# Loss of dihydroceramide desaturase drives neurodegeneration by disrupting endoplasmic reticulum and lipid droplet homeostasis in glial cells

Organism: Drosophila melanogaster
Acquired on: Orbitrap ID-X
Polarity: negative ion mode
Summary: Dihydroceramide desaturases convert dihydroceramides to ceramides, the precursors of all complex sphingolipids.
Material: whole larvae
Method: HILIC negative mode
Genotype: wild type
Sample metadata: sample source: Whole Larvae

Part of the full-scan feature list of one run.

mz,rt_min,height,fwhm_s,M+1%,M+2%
183.016,2.38,1.6e4,9,-,-
143.108,2.40,9.1e4,9,-,-
88.040,2.41,8.2e4,33,-,-
96.977,2.41,4.1e4,12,-,-
129.092,2.41,3.2e4,42,-,-
74.025,2.41,3.1e4,20,-,-
92.025,2.41,2.1e4,38,-,-
114.936,2.41,1.2e4,54,-,-
270.946,2.41,1.2e4,16,-,-
76.970,2.42,1.2e5,46,-,-
83.025,2.42,1.1e5,19,-,-
112.052,2.42,6.5e4,9,-,-
95.980,2.42,6.0e4,5,-,-
111.937,2.42,1.3e4,39,-,-
137.940,2.43,1.0e5,6,-,-
137.024,2.43,5.2e4,7,-,-
136.892,2.44,5.7e4,5,-,-
135.050,2.44,4.4e4,4,-,-
117.019,2.44,2.2e4,47,-,-
91.040,2.45,5.2e4,3,-,-
157.052,2.46,2.3e4,12,11,-
141.021,2.46,2.0e4,2,-,-
299.077,2.46,1.5e4,11,-,-
413.106,2.48,1.3e4,7,-,-
107.036,2.50,2.1e4,10,-,-
302.066,2.51,2.0e5,9,8,27
411.108,2.51,5.2e4,11,16,26
98.967,2.51,2.2e4,6,-,-
266.090,2.51,1.8e4,9,-,-
326.110,2.51,1.3e4,10,16,-
91.040,2.52,1.2e5,7,4,-
136.892,2.52,7.7e4,6,-,-
309.095,2.52,1.5e4,9,17,-
135.971,2.52,1.4e4,52,-,-
135.895,2.53,3.0e4,10,-,-
114.056,2.54,2.8e4,8,9,-
89.026,2.54,1.4e4,6,-,-
71.014,2.55,2.6e4,14,-,-
87.045,2.55,1.2e4,50,-,-
178.051,2.55,1.1e5,3,-,-
